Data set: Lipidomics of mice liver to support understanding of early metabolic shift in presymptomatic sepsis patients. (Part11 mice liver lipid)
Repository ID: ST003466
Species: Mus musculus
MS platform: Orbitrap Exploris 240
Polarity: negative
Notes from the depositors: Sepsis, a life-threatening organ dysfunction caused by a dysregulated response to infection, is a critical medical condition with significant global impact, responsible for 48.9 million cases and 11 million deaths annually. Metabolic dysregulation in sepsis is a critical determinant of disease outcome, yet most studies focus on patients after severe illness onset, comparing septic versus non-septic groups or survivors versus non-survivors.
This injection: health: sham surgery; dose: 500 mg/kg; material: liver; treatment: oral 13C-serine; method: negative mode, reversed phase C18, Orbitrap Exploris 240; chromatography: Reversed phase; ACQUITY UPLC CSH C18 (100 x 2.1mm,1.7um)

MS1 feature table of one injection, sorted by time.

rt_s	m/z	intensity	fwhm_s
85	656.021	1.8e5	3
85	608.987	1.8e5	5
85	594.013	1.7e5	4
85	240.059	1.5e5	3
85	544.038	1.4e5	3
85	225.025	1.4e5	2
85	499.090	1.3e5	3
85	203.074	1.3e5	4
85	669.114	1.2e5	3
85	621.957	1.1e5	5
85	635.001	1.1e5	4
85	564.830	9.7e4	34
85	506.324	8.1e4	5
85	625.953	8.0e4	4
85	688.039	7.6e4	4
86	623.954	1.5e5	4
86	590.065	1.3e5	4
86	583.985	9.3e4	5
86	599.320	1.4e5	3
87	700.804	9.5e4	34
88	485.338	2.8e5	5
88	526.134	7.0e4	3
89	678.978	3.0e5	4
89	608.252	2.3e5	4
89	546.281	2.2e5	3
89	676.239	1.1e5	3
89	677.981	7.2e4	3
90	594.262	8.3e4	3
90	426.103	3.2e5	3
90	563.033	2.2e5	5
90	462.080	1.5e5	3
90	417.207	1.5e5	3
90	489.209	7.0e4	3
91	637.052	7.4e4	4
94	217.866	7.5e4	57
96	554.346	1.7e5	4
97	436.283	1.2e5	4
99	219.175	1.6e5	4
99	478.135	2.4e5	3
99	469.239	1.7e5	3
99	441.244	6.7e4	3
100	514.111	1.1e5	3
100	466.294	9.9e4	4
101	683.057	1.2e5	3
101	567.088	8.3e4	3
101	462.299	7.0e4	4
106	207.837	1.7e5	32
106	205.840	1.7e5	32
106	209.834	6.9e4	25
107	491.998	1.1e5	3
108	445.078	1.6e5	3
108	481.969	9.3e4	3
108	576.863	7.2e4	53
109	563.069	1.1e5	3
109	607.077	7.2e4	5
109	215.868	1.2e5	34
111	406.145	1.9e5	6
111	438.059	1.6e5	4
111	377.142	1.6e5	6
111	396.116	9.5e4	6
111	378.150	7.8e4	3
113	637.052	9.2e4	4
114	698.320	4.5e5	4
114	219.845	3.5e5	55
114	704.337	1.2e5	5
114	508.340	1.2e5	5
114	828.278	8.5e4	5
114	626.320	7.0e4	5
114	274.960	6.7e4	9
114	502.137	6.7e4	7
115	766.307	2.5e5	4
115	489.174	2.0e5	7
115	558.333	1.5e5	5
115	439.192	1.4e5	3
115	834.295	1.2e5	4
115	620.323	1.0e5	5
115	684.331	7.6e4	5
115	896.264	7.3e4	5
115	585.352	7.2e4	4
118	448.061	2.0e5	3
118	446.064	2.0e5	3
118	299.026	8.9e4	6
118	463.208	8.5e4	8
119	667.116	2.5e5	3
119	683.005	2.0e5	3
119	594.377	1.5e5	5
119	278.907	8.9e4	6
119	390.873	6.7e4	6
120	720.010	4.2e5	4
120	625.105	3.8e5	4
120	203.087	3.8e5	4
120	1124.187	3.7e5	3
120	1141.239	3.5e5	3
120	623.109	3.3e5	4
120	719.091	2.9e5	3
120	664.061	2.8e5	3
120	1160.165	2.4e5	3
120	678.254	2.3e5	3
120	1163.163	2.2e5	3
120	695.108	2.1e5	3
120	668.033	2.0e5	3
120	575.106	2.0e5	4
120	203.074	1.9e5	5
120	607.137	1.9e5	4
120	201.071	1.8e5	4
120	697.973	1.8e5	2
120	696.111	1.7e5	3
120	730.040	1.5e5	4
120	807.066	1.4e5	4
120	685.003	1.3e5	4
120	298.047	1.3e5	5
120	709.019	1.3e5	3
120	371.065	1.1e5	5
120	743.134	1.1e5	5
120	681.024	1.1e5	4
120	578.276	9.6e4	5
120	955.263	9.5e4	3
120	678.062	9.0e4	4
120	695.976	8.4e4	5
120	658.004	8.3e4	5
120	232.764	8.1e4	7
120	694.222	7.8e4	5
121	548.297	4.0e5	4
121	610.267	3.9e5	4
121	225.025	3.9e5	5
121	297.047	3.8e5	5
121	561.131	1.9e5	4
121	723.122	1.8e5	4
121	608.137	1.5e5	3
121	562.132	1.4e5	4
121	596.279	1.2e5	3
121	693.035	1.1e5	4
121	693.135	1.1e5	4
121	299.044	7.3e4	3
121	227.494	7.3e4	6
121	446.132	4.2e5	3
121	461.212	3.5e5	3
121	498.103	2.9e5	4
121	463.096	2.4e5	3
121	771.441	2.1e5	3
121	952.262	1.9e5	3
121	655.136	1.8e5	4
121	465.094	1.8e5	3
121	492.068	1.8e5	4
121	962.291	1.7e5	3
121	469.139	1.6e5	3
121	472.155	1.5e5	3
121	615.119	1.1e5	4
121	448.129	1.0e5	3
121	785.094	9.5e4	4
121	775.475	8.8e4	3
121	538.268	7.6e4	3
122	587.148	2.7e5	4
122	461.099	2.0e5	3
122	889.370	1.1e5	3
122	593.165	1.0e5	3
122	473.160	9.5e4	3
122	475.163	9.0e4	3
122	441.213	8.9e4	3
122	533.214	8.7e4	2
122	548.085	7.5e4	3
122	608.990	6.8e4	3
122	661.091	6.7e4	3
123	454.134	4.4e5	4
123	445.239	4.4e5	3
123	525.178	2.2e5	4
123	464.163	1.9e5	3
123	417.244	1.8e5	3
123	495.221	8.9e4	3
123	474.191	7.7e4	3
123	356.130	7.2e4	3
125	506.325	9.3e4	4
126	207.837	1.5e5	5
126	255.822	9.9e4	5
127	577.084	1.1e5	3
127	502.137	8.4e4	7
128	494.105	1.9e5	3
128	517.240	1.9e5	3
128	489.245	1.7e5	8
128	513.116	9.9e4	4
128	430.860	7.2e4	16
128	537.268	6.9e4	4
129	477.141	2.2e5	3
129	458.128	2.0e5	7
129	542.179	1.5e5	5
129	452.139	1.4e5	3
129	412.192	1.2e5	5
129	595.101	1.1e5	4
129	486.192	1.1e5	5
129	586.820	9.1e4	14
129	474.192	3.2e5	4
129	502.859	2.7e5	63
129	731.507	1.8e5	5
129	604.150	1.7e5	4
129	371.066	1.5e5	5
129	322.887	1.3e5	8
129	672.137	1.2e5	4
129	576.863	1.1e5	16
129	632.817	9.9e4	17
129	456.862	9.6e4	7
